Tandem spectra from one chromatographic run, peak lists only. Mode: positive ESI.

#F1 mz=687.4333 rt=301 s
- 687.4334 (100);
- 133.0858 (30);
- 678.9191 (17);
- 177.1129 (16);
- 679.4229 (10);
- 102.0672 (5);
- 679.9188 (5);
- 155.0987 (5);
- 124.0804 (4);
- 221.1376 (4)

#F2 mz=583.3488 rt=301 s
- 583.3489 (100);
- 145.0490 (63);
- 133.0849 (34);
- 574.8352 (32);
- 524.8287 (24);
- 565.8301 (19);
- 177.1113 (17);
- 566.3315 (14);
- 221.1384 (12);
- 575.3347 (11)

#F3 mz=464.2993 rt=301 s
- 177.1117 (100);
- 133.0859 (99);
- 221.1380 (75);
- 199.1244 (49);
- 243.1508 (47);
- 452.9478 (45);
- 453.2827 (32);
- 155.0976 (29);
- 265.1633 (28);
- 102.0666 (27)

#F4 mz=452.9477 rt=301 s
- 133.0844 (100);
- 177.1116 (87);
- 221.1378 (65);
- 155.0978 (40);
- 199.1240 (34);
- 243.1490 (34);
- 102.0663 (31);
- 144.0740 (28);
- 265.1628 (27);
- 124.0781 (21)

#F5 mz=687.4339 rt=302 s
- 687.4344 (100);
- 133.0861 (32);
- 678.9189 (18);
- 177.1117 (13);
- 679.4217 (11);
- 679.9238 (8);
- 124.0805 (7);
- 155.0975 (6);
- 102.0668 (6);
- 146.0933 (5)

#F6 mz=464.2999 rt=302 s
- 177.1114 (100);
- 133.0855 (82);
- 221.1378 (64);
- 452.9478 (51);
- 243.1514 (42);
- 199.1249 (39);
- 453.2833 (28);
- 102.0671 (28);
- 265.1642 (26);
- 155.0984 (26)

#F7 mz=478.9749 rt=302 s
- 177.1123 (100);
- 133.0856 (99);
- 221.1372 (90);
- 243.1513 (56);
- 199.1245 (51);
- 467.9575 (41);
- 265.1645 (38);
- 155.0978 (38);
- 473.2990 (36);
- 102.0677 (25)

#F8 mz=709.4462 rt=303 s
- 709.4457 (100);
- 133.0854 (21);
- 177.1116 (14);
- 700.9341 (12);
- 701.4335 (10);
- 155.0989 (5);
- 124.0802 (3);
- 146.0929 (3);
- 221.1378 (3);
- 265.1653 (2)

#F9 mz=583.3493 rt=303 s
- 583.3482 (100);
- 145.0493 (57);
- 574.8343 (24);
- 133.0856 (20);
- 565.8312 (16);
- 524.8260 (15);
- 575.3314 (14);
- 177.1116 (14);
- 566.3304 (12);
- 102.0665 (10)

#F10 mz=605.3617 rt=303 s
- 605.3620 (100);
- 145.0481 (26);
- 133.0849 (16);
- 596.8470 (13);
- 587.8440 (12);
- 177.1119 (11);
- 546.8389 (10);
- 597.3534 (9);
- 124.0796 (9);
- 588.3491 (8)

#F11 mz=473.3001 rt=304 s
- 133.0858 (100);
- 177.1116 (84);
- 221.1370 (55);
- 243.1489 (42);
- 199.1250 (38);
- 265.1633 (30);
- 155.0981 (26);
- 309.1905 (23);
- 146.0917 (21);
- 353.2166 (21)

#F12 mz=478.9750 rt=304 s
- 133.0858 (100);
- 177.1115 (85);
- 221.1376 (67);
- 467.9562 (49);
- 243.1508 (47);
- 199.1248 (43);
- 265.1638 (34);
- 473.3012 (32);
- 468.2922 (25);
- 155.0981 (24)

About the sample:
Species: Homo sapiens
Acquired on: maXis
Study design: Fecal samples from people with cystic fibrosis were profiled by LC-MS for GNPS analysis.
Clinical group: cystic fibrosis
Material: feces
Dataset: CF Fecal study
MassIVE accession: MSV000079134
